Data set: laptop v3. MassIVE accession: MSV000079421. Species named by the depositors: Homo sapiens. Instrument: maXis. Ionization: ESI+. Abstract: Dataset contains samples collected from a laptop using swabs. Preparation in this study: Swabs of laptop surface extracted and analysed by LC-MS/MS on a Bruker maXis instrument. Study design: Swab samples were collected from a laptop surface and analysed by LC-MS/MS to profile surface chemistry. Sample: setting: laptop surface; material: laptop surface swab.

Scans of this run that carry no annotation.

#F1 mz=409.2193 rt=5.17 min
Peak m/z	Relative
97.091	106
105.069	106
105.087	113
119.045	149
139.002	110
142.076	108
157.064	113
157.102	108
171.065	108
180.081	145
181.155	108
183.793	120
191.122	110
192.957	122
199.149	115
202.149	120
212.090	120
217.074	122
227.066	110
235.091	120
257.052	182
275.196	120
288.252	117
320.230	106
362.051	124
395.187	106
407.205	124
409.221	1000

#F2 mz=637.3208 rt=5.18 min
Peak m/z	Relative
105.077	174
107.088	179
119.088	153
168.113	129
178.077	144
184.076	139
193.120	148
199.146	139
223.099	217
249.174	136
259.162	174
307.191	162
309.141	137
319.172	129
321.203	289
337.203	163
351.171	129
365.135	150
377.222	143
393.207	153
419.242	165
449.214	297
450.209	144
581.269	150
634.362	172
634.413	130
635.362	268
637.317	1000

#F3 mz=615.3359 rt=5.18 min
Peak m/z	Relative
107.082	536
109.101	435
119.087	363
123.081	338
125.096	532
161.095	388
163.078	367
171.100	966
183.104	401
193.126	354
213.112	388
227.129	886
239.124	388
265.144	384
277.176	333
301.176	388
321.198	1000
331.165	570
335.177	338
345.175	350
393.226	342
409.223	641
419.232	405
427.233	430
529.307	342
612.329	443
612.355	565
613.348	907

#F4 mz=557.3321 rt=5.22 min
Peak m/z	Relative
105.074	899
107.084	1000
109.066	924
116.062	504
121.097	613
143.107	555
149.094	714
153.086	824
161.096	622
211.093	647
213.112	530
221.124	647
227.128	916
241.074	613
247.139	689
279.196	1000
279.220	513
345.205	866
371.243	555
377.178	504
419.319	538
445.253	689
463.274	580
497.327	622
503.315	513
543.309	613
554.341	530
555.344	857

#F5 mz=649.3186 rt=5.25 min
Peak m/z	Relative
107.049	269
123.079	330
149.094	283
187.144	272
191.109	301
235.097	315
249.110	728
267.136	290
267.160	337
275.119	269
305.130	323
313.172	362
335.210	276
336.211	262
353.197	448
365.191	272
423.197	344
435.278	305
437.207	251
461.209	405
461.322	269
475.264	251
535.327	265
629.399	305
646.399	412
647.406	960
647.489	262
649.317	1000

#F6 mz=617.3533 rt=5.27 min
Peak m/z	Relative
97.102	221
121.101	279
125.098	526
153.090	409
169.084	273
175.077	230
175.111	282
178.056	227
213.116	244
227.133	588
241.148	432
242.150	289
251.153	227
265.136	318
365.129	221
365.237	257
391.235	221
393.225	240
401.202	276
411.227	325
415.226	312
429.260	218
431.286	218
564.325	221
599.325	334
614.329	230
615.352	412
617.362	1000

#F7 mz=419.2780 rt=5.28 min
Peak m/z	Relative
109.098	132
111.076	118
124.073	151
131.102	148
137.096	126
145.098	134
147.113	142
149.060	161
159.082	118
161.063	118
165.113	153
187.070	134
195.071	118
207.076	121
215.043	134
222.152	132
225.093	124
229.081	126
279.157	177
293.223	118
307.151	118
313.175	121
330.193	145
366.199	134
401.269	218
417.259	202
417.351	271
419.274	1000

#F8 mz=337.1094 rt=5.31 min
Peak m/z	Relative
103.133	288
105.034	455
106.042	288
107.051	295
116.867	346
121.026	295
133.045	269
135.018	276
147.982	301
149.060	327
150.062	346
151.971	269
153.083	288
160.934	269
160.995	776
165.123	276
165.995	276
179.005	1000
179.069	327
181.065	340
187.010	314
194.100	314
197.012	385
200.015	269
216.024	276
237.047	288
245.155	327
260.116	301

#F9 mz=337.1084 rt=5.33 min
Peak m/z	Relative
105.033	212
106.036	106
109.023	89
109.064	108
131.088	100
137.017	93
144.995	111
147.998	106
149.080	95
150.110	95
160.993	323
161.992	106
165.010	104
165.995	100
177.224	89
179.007	126
182.096	89
187.938	86
189.098	91
197.017	100
207.098	97
209.052	100
215.016	117
261.107	102
273.190	104
275.912	95
299.070	89
337.104	1000

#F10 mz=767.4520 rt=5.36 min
Peak m/z	Relative
135.114	48
149.097	45
209.117	46
211.097	49
223.130	42
225.120	52
227.128	86
253.145	45
333.202	46
335.218	64
353.232	84
375.212	56
397.210	48
401.215	51
405.246	53
437.215	128
438.211	44
453.268	42
485.267	45
511.322	55
577.324	43
579.349	351
595.327	42
750.435	43
764.440	45
764.504	46
765.433	109
767.451	1000

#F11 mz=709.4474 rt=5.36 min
Peak m/z	Relative
95.088	338
107.084	307
119.087	355
125.000	276
125.094	597
149.094	300
163.109	459
184.072	307
225.114	286
227.133	1000
237.110	283
267.121	297
275.201	283
277.217	400
291.148	276
315.190	259
337.104	672
337.233	269
395.258	303
397.223	396
397.254	276
399.183	248
412.230	286
447.269	328
521.270	300
521.341	279
705.462	259
707.384	355

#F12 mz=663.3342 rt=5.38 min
Peak m/z	Relative
107.087	53
125.096	49
133.100	51
153.091	52
159.119	65
171.101	51
211.095	83
213.111	59
225.118	50
227.130	99
249.110	239
250.114	77
277.144	55
337.102	73
346.243	50
349.201	65
350.210	58
411.239	59
437.217	119
438.206	71
461.273	50
475.229	289
476.237	54
477.268	72
660.358	55
661.389	87
661.408	109
663.335	1000

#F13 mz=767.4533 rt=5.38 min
Peak m/z	Relative
125.092	69
147.080	75
151.073	70
157.087	70
171.098	109
187.143	74
193.090	97
251.118	90
291.174	78
294.214	76
309.135	75
340.202	73
353.228	140
354.236	131
355.158	77
369.217	69
410.183	82
411.236	111
437.216	176
439.227	96
577.338	76
579.344	243
580.359	118
649.365	87
750.479	71
763.442	79
765.440	198
767.453	1000

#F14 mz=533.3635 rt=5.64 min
Peak m/z	Relative
95.083	42
103.044	42
119.084	46
133.086	42
166.090	46
177.123	46
183.082	44
186.140	42
188.113	43
195.115	46
214.253	44
223.153	59
233.089	69
259.807	43
261.111	48
267.154	61
269.131	43
277.175	51
279.205	43
312.275	43
347.223	69
419.263	55
435.244	62
501.870	44
512.317	44
530.354	83
531.367	449
533.367	1000

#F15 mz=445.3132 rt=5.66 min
Peak m/z	Relative
91.055	85
107.085	102
117.070	78
123.081	90
127.078	90
135.115	81
147.073	78
151.018	78
157.114	120
199.149	154
200.130	81
206.104	95
207.113	80
211.202	81
213.805	80
222.970	90
261.126	120
267.215	88
271.256	105
305.181	83
362.225	88
384.255	80
401.255	80
403.292	83
414.265	95
417.302	83
443.236	81
445.312	1000

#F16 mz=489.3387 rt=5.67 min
Peak m/z	Relative
47.900	148
82.955	140
101.074	151
107.086	271
119.084	325
147.117	175
149.099	156
151.033	169
187.873	151
198.981	145
211.112	151
229.075	142
243.209	145
245.111	153
245.141	215
246.146	172
258.933	140
263.068	140
303.142	159
351.191	142
374.949	183
405.252	151
423.330	151
486.334	175
487.299	344
487.338	188
487.355	258
489.340	1000

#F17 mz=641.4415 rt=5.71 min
Peak m/z	Relative
97.099	353
107.084	376
109.104	554
121.100	566
143.081	349
159.119	399
169.102	345
171.117	535
182.107	388
185.094	353
185.134	461
189.093	357
201.126	535
205.121	345
209.094	391
209.134	450
223.145	364
237.135	368
253.196	357
267.177	368
293.194	542
365.134	1000
435.320	694
469.299	578
623.442	655
639.368	484
639.382	469
639.403	461

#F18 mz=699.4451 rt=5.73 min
Peak m/z	Relative
109.097	97
113.023	67
125.098	67
137.059	59
145.108	74
153.094	71
163.077	68
168.103	77
174.098	77
182.120	65
207.096	81
215.142	60
227.130	74
269.166	64
357.198	61
361.201	116
365.135	171
375.223	60
395.283	61
404.216	61
465.294	62
511.343	127
512.340	61
655.372	64
679.418	86
681.425	88
697.427	144
699.444	1000

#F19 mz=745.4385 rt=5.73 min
Peak m/z	Relative
97.102	409
107.089	259
121.099	308
125.096	1000
157.096	304
171.103	531
193.118	273
195.100	287
219.104	304
227.129	902
263.119	269
265.134	269
333.174	294
361.191	294
365.136	598
397.223	476
398.230	458
405.272	322
415.227	545
416.237	357
435.278	276
517.328	273
540.311	269
729.429	269
743.406	322
743.439	336
743.515	311
745.448	448

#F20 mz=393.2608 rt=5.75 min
Peak m/z	Relative
54.061	113
95.084	118
97.060	121
107.082	108
122.974	124
145.098	111
146.103	140
148.030	108
149.028	140
165.092	116
167.137	108
174.061	105
187.108	129
189.123	108
196.091	171
207.133	124
221.107	118
225.161	126
231.141	137
276.269	126
293.186	116
307.165	116
315.219	116
329.135	129
390.262	134
391.249	129
391.280	132
393.260	1000

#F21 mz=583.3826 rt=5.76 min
Peak m/z	Relative
80.945	85
105.066	77
107.088	108
119.100	87
120.090	76
151.072	137
151.112	125
159.124	87
160.117	76
170.052	76
209.115	77
229.141	76
239.062	82
241.144	102
249.151	92
318.270	90
323.148	80
335.150	80
338.264	120
339.256	101
379.197	85
453.256	102
459.002	86
537.344	92
544.819	83
580.342	99
581.362	698
583.379	1000

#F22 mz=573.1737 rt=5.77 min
Peak m/z	Relative
113.953	34
145.098	57
149.054	61
171.099	31
187.156	43
217.203	33
227.134	38
233.074	57
253.139	39
271.144	38
283.103	39
283.157	38
293.206	50
303.190	33
307.203	33
311.200	40
319.225	33
349.186	32
378.156	31
381.100	46
383.126	31
385.268	32
415.262	39
451.138	32
559.317	35
571.319	53
571.395	46
573.174	1000

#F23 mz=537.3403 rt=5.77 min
Peak m/z	Relative
64.093	142
87.888	112
95.049	184
105.070	242
109.097	114
121.068	114
133.069	157
136.087	123
137.128	142
139.115	125
144.880	114
163.113	172
165.131	197
181.124	133
193.120	167
211.096	220
229.071	193
233.212	127
247.136	157
249.152	136
267.156	299
275.198	256
291.205	169
347.221	140
349.230	140
534.350	133
535.328	169
537.340	1000

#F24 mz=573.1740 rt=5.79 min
Peak m/z	Relative
118.138	46
119.082	46
121.100	118
145.104	62
158.030	49
161.094	47
177.090	68
184.071	51
188.152	46
191.111	55
223.101	46
225.167	53
231.117	46
233.074	59
246.973	48
305.205	108
307.155	54
333.205	50
381.093	57
385.237	83
476.291	50
557.319	59
559.317	79
571.294	93
571.361	147
571.377	79
571.389	65
573.173	1000

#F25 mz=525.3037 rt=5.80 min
Peak m/z	Relative
83.093	78
99.047	78
119.084	162
121.067	78
125.111	91
126.049	81
129.072	82
145.100	89
147.080	78
149.089	96
161.138	115
165.130	98
173.128	121
184.075	146
190.098	84
191.112	82
192.140	79
197.061	77
200.085	79
226.126	85
267.157	136
294.220	123
317.992	77
333.260	92
335.784	79
351.247	105
523.319	245
525.305	1000

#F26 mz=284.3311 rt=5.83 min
Peak m/z	Relative
91.070	48
95.095	106
114.141	54
116.064	80
118.075	67
133.104	86
135.082	102
138.033	74
140.983	59
147.018	86
147.117	52
155.079	91
166.128	93
169.122	71
170.130	76
246.220	74
254.105	61
256.121	63
265.178	63
284.331	1000

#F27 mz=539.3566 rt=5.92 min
Peak m/z	Relative
68.968	172
91.890	189
97.068	150
111.078	183
113.063	164
133.111	144
139.070	156
151.035	153
165.126	256
171.099	161
180.081	150
223.128	172
227.132	247
245.140	147
257.182	150
271.078	153
321.163	144
349.223	147
365.139	203
401.191	158
429.161	161
437.273	167
457.243	153
519.335	167
520.410	144
536.310	206
537.340	525
539.358	1000

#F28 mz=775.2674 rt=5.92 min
Peak m/z	Relative
111.082	48
123.080	62
125.058	48
125.094	61
153.089	48
153.132	48
179.107	62
181.120	71
191.110	54
193.084	52
227.128	106
264.265	55
315.095	49
365.135	1000
366.140	279
367.135	48
375.250	61
429.268	65
431.282	60
433.255	65
437.278	67
437.325	53
465.212	56
586.395	54
716.482	70
772.496	50
773.449	60
773.498	110

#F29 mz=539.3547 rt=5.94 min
Peak m/z	Relative
93.068	66
107.087	116
111.077	66
122.855	66
123.080	72
135.075	67
137.061	65
148.044	68
155.109	85
155.144	68
156.106	72
158.108	68
167.113	77
171.102	65
177.126	65
184.073	81
193.121	68
207.104	66
209.175	67
214.125	90
266.192	83
277.207	68
317.213	79
349.226	103
373.226	128
519.329	102
537.341	288
539.353	1000

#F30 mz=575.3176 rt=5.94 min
Peak m/z	Relative
119.085	83
121.044	76
125.093	78
135.119	67
159.120	61
202.166	62
209.081	61
233.153	88
261.147	87
267.117	89
330.213	82
331.186	279
335.221	74
365.135	231
366.133	74
367.200	82
371.250	62
387.218	85
389.230	75
391.206	85
393.232	66
435.226	67
501.358	67
557.312	74
561.368	70
573.299	108
573.375	180
575.318	1000

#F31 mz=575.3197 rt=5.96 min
Peak m/z	Relative
112.082	57
121.041	71
153.091	99
155.139	57
209.079	170
209.117	66
225.024	62
239.114	58
252.747	57
264.133	57
265.136	67
267.155	58
299.184	68
303.189	83
305.207	65
306.213	86
331.193	96
365.139	61
366.137	133
369.280	65
387.230	93
401.234	80
433.299	58
447.226	59
573.300	110
573.331	127
573.383	194
575.320	1000

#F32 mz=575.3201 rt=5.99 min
Peak m/z	Relative
83.046	69
151.077	78
153.093	74
171.116	110
204.177	70
209.075	109
215.180	70
226.078	72
228.132	72
232.138	87
246.920	80
261.149	90
277.252	78
301.179	106
303.195	92
331.183	93
333.204	78
335.187	132
365.140	103
369.233	151
387.214	78
391.213	113
405.225	78
455.337	86
511.339	70
573.346	119
573.406	181
575.322	1000

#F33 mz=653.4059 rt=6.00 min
Peak m/z	Relative
98.983	48
123.078	45
125.001	113
149.098	42
151.113	60
163.077	40
171.112	36
173.096	56
181.161	32
184.074	671
185.075	75
193.125	41
201.168	37
213.129	41
221.131	41
257.184	35
273.151	37
307.205	37
387.222	33
425.247	32
449.320	39
465.303	72
466.300	32
635.395	48
650.437	42
651.416	93
651.558	40
653.402	1000

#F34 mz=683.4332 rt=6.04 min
Peak m/z	Relative
151.111	41
155.066	38
165.095	43
169.081	35
171.104	44
184.074	144
184.109	39
223.138	34
259.117	89
267.161	42
283.150	42
291.196	36
301.156	36
329.698	34
331.175	39
365.130	74
375.220	38
407.291	41
407.321	49
419.218	36
513.273	41
597.321	108
637.349	41
637.357	39
651.429	50
680.425	62
681.429	52
683.435	1000

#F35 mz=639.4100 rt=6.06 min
Peak m/z	Relative
124.999	117
127.037	58
166.065	35
171.094	37
184.074	610
199.097	57
209.129	37
216.087	48
227.123	34
227.183	36
241.163	36
243.112	39
287.145	44
321.167	38
343.218	35
359.223	35
365.136	287
365.265	43
366.142	69
449.292	38
466.333	35
553.292	98
553.370	35
554.301	35
607.393	35
619.389	37
637.383	89
639.409	1000

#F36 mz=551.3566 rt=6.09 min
Peak m/z	Relative
125.056	21
125.098	25
165.088	41
171.104	21
186.087	27
188.064	23
189.178	21
199.097	32
233.112	38
243.124	23
244.856	21
287.146	31
318.340	21
339.251	49
342.224	29
351.758	24
391.229	22
425.218	54
465.244	64
466.253	22
479.260	30
481.322	31
531.345	30
533.340	56
534.354	23
548.357	48
549.367	81
551.356	1000

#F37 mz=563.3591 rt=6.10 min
Peak m/z	Relative
175.102	17
191.103	16
193.124	22
199.124	19
211.094	31
249.152	26
253.157	18
265.138	22
267.119	18
267.153	30
277.176	27
307.167	17
321.249	20
330.216	16
337.199	19
394.714	16
419.228	20
435.296	16
447.273	19
477.266	23
505.317	26
544.350	19
546.700	21
547.362	26
560.333	19
560.382	28
561.342	157
563.357	1000

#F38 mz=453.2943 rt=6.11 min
Peak m/z	Relative
127.105	34
149.101	34
157.085	36
177.118	31
179.063	32
210.192	35
221.114	31
225.185	31
245.045	32
248.134	33
251.178	52
251.241	35
273.138	33
275.113	48
275.202	44
318.383	37
319.221	31
323.194	31
351.714	31
364.295	31
369.288	32
399.290	37
408.292	32
417.300	39
450.307	68
451.279	89
451.309	71
453.296	1000

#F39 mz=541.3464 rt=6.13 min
Peak m/z	Relative
95.070	22
98.038	25
125.096	33
144.077	22
151.110	23
163.146	23
189.164	27
201.152	33
221.151	24
227.125	31
239.131	23
243.125	31
245.138	30
269.186	24
293.205	26
313.229	24
353.258	31
369.232	25
401.203	29
403.236	29
430.271	26
475.294	23
521.351	25
526.415	23
538.339	90
538.835	25
539.355	243
541.346	1000

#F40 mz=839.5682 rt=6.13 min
Peak m/z	Relative
110.036	23
124.998	18
131.980	18
136.912	18
157.102	22
184.076	40
193.116	26
242.122	18
254.092	24
335.277	21
376.236	19
392.319	19
413.272	23
455.366	22
460.233	23
503.290	19
535.351	22
543.300	22
545.344	28
575.504	24
589.360	20
719.483	20
835.452	23
836.550	30
837.493	39
837.507	29
837.550	35
839.568	1000

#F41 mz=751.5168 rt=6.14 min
Peak m/z	Relative
121.101	15
130.082	11
181.128	11
184.072	17
195.118	16
221.153	12
226.114	11
227.125	26
295.130	12
333.216	13
381.222	12
399.007	11
419.218	17
437.237	30
439.226	13
452.281	14
455.272	13
457.245	14
459.308	13
479.269	17
487.343	15
547.333	18
561.338	11
665.398	15
688.079	11
748.468	24
749.451	63
751.519	1000

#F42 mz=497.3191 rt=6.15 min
Peak m/z	Relative
94.979	12
123.083	11
133.084	15
144.079	11
161.137	11
177.115	16
190.163	12
197.127	12
213.192	11
217.143	17
218.156	11
219.150	11
261.109	14
323.225	15
329.185	12
337.267	14
356.143	12
435.341	11
441.336	15
459.095	11
466.341	12
479.377	13
494.313	11
494.808	19
495.313	19
495.361	15
495.762	12
497.320	1000

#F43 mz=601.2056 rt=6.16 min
Peak m/z	Relative
149.060	39
157.023	31
171.037	30
175.070	33
191.106	38
205.123	26
233.077	248
233.114	64
234.085	117
249.110	27
251.175	28
261.109	42
289.137	27
294.941	32
307.152	28
307.225	32
381.094	347
382.100	52
383.101	36
391.210	27
421.121	28
444.269	29
479.165	183
480.174	74
552.434	28
572.353	28
599.366	29
601.204	1000

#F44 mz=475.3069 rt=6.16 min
Peak m/z	Relative
96.052	14
105.069	29
109.067	13
139.115	13
147.083	13
147.119	13
163.169	15
174.132	15
181.871	14
182.942	13
187.146	19
195.102	16
209.130	21
218.107	18
263.160	14
286.779	15
298.280	14
385.387	14
393.427	14
411.326	17
418.156	14
427.384	14
472.310	30
472.787	26
472.986	16
473.302	14
473.335	53
475.307	1000

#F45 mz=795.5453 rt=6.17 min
Peak m/z	Relative
95.089	11
109.100	10
119.009	11
127.114	12
131.083	11
179.104	11
184.074	16
234.123	10
251.141	14
253.123	12
277.214	12
307.188	13
309.158	11
315.127	11
347.750	10
349.259	11
390.219	11
453.287	14
503.286	14
521.325	15
595.411	10
617.332	12
635.387	11
715.876	10
792.442	12
793.476	22
793.487	30
795.543	1000

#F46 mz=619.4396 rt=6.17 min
Peak m/z	Relative
119.087	56
121.096	29
126.087	23
139.080	22
142.084	22
146.091	22
163.109	22
173.092	24
183.100	25
195.121	22
227.099	23
227.123	31
246.149	23
269.150	37
309.176	23
319.222	93
320.228	41
331.173	35
365.133	23
417.249	22
431.270	23
457.265	24
458.231	22
581.471	29
585.363	30
616.385	26
617.416	73
619.439	1000

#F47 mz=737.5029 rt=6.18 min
Peak m/z	Relative
105.069	86
207.099	68
215.081	62
217.127	63
252.153	90
257.122	65
261.184	67
263.252	62
267.120	71
309.256	64
339.211	68
382.173	75
401.228	62
415.229	95
437.221	88
491.307	73
515.297	71
577.337	80
696.446	68
708.166	78
721.464	62
722.429	63
733.433	115
733.468	78
734.454	84
735.438	249
735.477	180
737.501	1000

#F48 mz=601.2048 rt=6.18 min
Peak m/z	Relative
105.032	74
147.085	26
147.114	44
149.062	43
157.026	29
163.079	32
199.147	22
231.074	21
233.080	431
234.084	24
261.105	25
266.150	21
307.754	22
319.227	27
381.095	276
382.098	111
382.138	25
383.106	36
421.116	29
437.115	24
479.168	177
480.173	91
481.163	41
563.359	31
585.384	24
599.354	39
599.542	22
601.205	1000

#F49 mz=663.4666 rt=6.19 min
Peak m/z	Relative
124.999	11
135.122	12
154.087	11
163.118	16
175.110	16
184.073	82
203.055	10
203.095	10
246.146	11
307.147	14
319.224	11
321.210	10
331.158	11
351.223	10
365.136	34
367.295	14
472.290	18
475.314	13
479.252	13
536.819	10
547.364	14
660.386	13
660.433	10
661.325	13
661.405	43
661.427	35
661.438	29
663.466	1000

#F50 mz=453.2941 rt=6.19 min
Peak m/z	Relative
121.105	12
149.095	13
181.099	12
183.077	21
186.132	12
189.044	12
195.098	12
210.108	12
223.107	14
229.159	12
243.135	12
252.273	12
333.206	14
334.692	12
362.267	12
393.336	12
405.757	13
411.328	12
415.245	12
416.287	12
421.513	13
442.758	12
450.255	14
450.288	19
450.316	12
451.225	13
451.285	26
453.294	1000

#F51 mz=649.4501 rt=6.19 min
Peak m/z	Relative
107.011	14
121.041	16
126.053	15
147.085	25
150.076	19
156.112	18
171.102	19
193.119	14
195.082	15
213.114	18
237.080	15
291.156	20
319.214	18
319.239	21
333.163	18
337.207	29
339.177	14
345.221	15
349.194	19
429.445	16
449.301	16
468.344	15
503.297	14
509.314	17
634.415	15
646.409	19
647.420	54
649.450	1000
